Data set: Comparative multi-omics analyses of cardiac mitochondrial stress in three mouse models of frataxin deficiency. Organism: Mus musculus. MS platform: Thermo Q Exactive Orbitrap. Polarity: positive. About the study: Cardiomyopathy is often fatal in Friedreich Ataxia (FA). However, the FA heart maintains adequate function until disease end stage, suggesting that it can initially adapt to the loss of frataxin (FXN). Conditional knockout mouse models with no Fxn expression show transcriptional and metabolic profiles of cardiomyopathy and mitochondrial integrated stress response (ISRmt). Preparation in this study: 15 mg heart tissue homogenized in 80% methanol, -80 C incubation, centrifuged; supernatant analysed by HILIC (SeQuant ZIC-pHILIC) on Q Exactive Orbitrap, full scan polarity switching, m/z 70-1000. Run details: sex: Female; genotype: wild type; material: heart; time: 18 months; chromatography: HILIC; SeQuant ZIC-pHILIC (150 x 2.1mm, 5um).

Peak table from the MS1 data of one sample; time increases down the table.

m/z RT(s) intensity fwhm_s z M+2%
360.027 370 4.7e4 18 - -
124.024 370 4.4e4 43 - -
186.034 370 4.0e4 6 - -
211.153 370 3.6e4 9 - -
469.302 371 1.7e5 10 - -
191.023 371 1.7e5 12 - -
72.080 371 1.3e5 14 - -
70.065 371 1.3e5 6 - -
218.103 371 1.3e5 82 - -
208.118 371 8.7e4 12 - -
230.168 371 7.5e4 15 - -
172.170 371 7.1e4 96 - -
309.227 371 6.5e4 55 - -
161.092 371 5.6e4 14 - -
239.139 371 5.5e4 63 - -
240.232 371 4.1e4 21 - -
213.004 371 4.0e4 11 - -
170.081 371 3.9e4 14 - -
180.066 371 3.8e4 13 - -
175.045 372 1.3e5 12 - -
216.072 372 8.9e4 14 - -
368.149 372 8.2e4 12 - -
502.222 372 6.4e4 7 - -
220.133 372 6.1e4 14 - -
138.103 372 5.1e4 19 - -
162.128 372 4.9e4 28 - -
244.190 372 4.8e4 12 - -
227.061 372 4.6e4 60 - -
229.999 372 4.5e4 7 - -
232.049 374 3.5e5 15 1 -
182.104 374 1.1e5 14 - -
833.241 374 9.0e4 67 - -
357.213 374 5.7e4 24 - -
292.163 374 4.3e4 5 - -
125.083 374 4.3e4 11 - -
142.086 375 1.9e5 17 - -
137.071 375 1.2e5 10 - -
206.027 375 5.3e4 40 - -
612.182 375 4.7e4 5 - -
175.087 375 4.5e4 17 - -
139.050 376 2.2e5 30 - -
267.111 376 1.8e5 15 - -
137.039 376 7.4e4 8 - -
434.195 376 6.0e4 14 - -
134.060 377 1.1e5 24 - -
229.180 377 7.5e4 15 - -
286.176 377 5.8e4 16 - -
229.126 377 5.4e4 19 - -
202.107 377 4.8e4 83 - -
210.112 377 4.4e4 42 - -
233.174 377 3.9e4 24 - -
204.123 379 2.2e5 15 - -
137.040 379 1.6e5 6 - -
166.123 379 1.3e5 37 - -
209.102 379 7.9e4 13 - -
210.170 379 7.4e4 89 - -
834.239 379 7.1e4 38 1 -
160.062 379 5.2e4 20 - -
207.159 379 5.1e4 80 - -
172.116 379 4.0e4 19 - -
247.226 379 3.5e4 38 - -
241.228 380 6.4e4 89 - -
222.037 380 6.3e4 15 - -
198.168 380 5.6e4 16 - -
153.139 380 5.2e4 77 - -
120.081 380 5.2e4 10 - -
83.063 380 5.1e4 57 - -
206.118 380 4.7e4 16 - -
136.039 380 4.2e4 75 - -
141.102 380 3.8e4 37 - -
232.118 380 3.5e4 16 - -
276.040 381 3.8e5 16 1 -
178.072 381 3.4e5 18 1 -
200.128 381 3.3e5 29 - -
317.017 381 6.2e4 16 - -
244.006 381 6.0e4 14 - -
762.218 381 4.8e4 268 - -
188.128 381 4.2e4 35 - -
326.254 381 4.2e4 58 - -
142.050 381 4.1e4 40 - -
240.028 381 4.1e4 11 - -
317.048 381 3.5e4 8 - -
181.010 382 2.8e5 16 - -
295.046 382 2.2e5 15 - -
196.064 382 1.9e5 14 - -
371.052 382 1.9e5 10 - -
279.015 382 1.0e5 16 - -
311.040 382 1.0e5 11 - -
235.013 382 9.8e4 15 - -
160.025 382 9.5e4 15 - -
131.118 382 5.8e4 42 - -
119.035 382 5.6e4 19 - -
347.008 382 4.8e4 10 - -
138.043 384 3.6e5 19 - -
273.084 384 3.1e5 11 1 -
154.072 384 1.1e5 19 - -
279.069 384 9.1e4 14 - -
374.027 384 7.8e4 10 - -
114.128 384 7.4e4 20 - -
137.053 384 6.3e4 15 - -
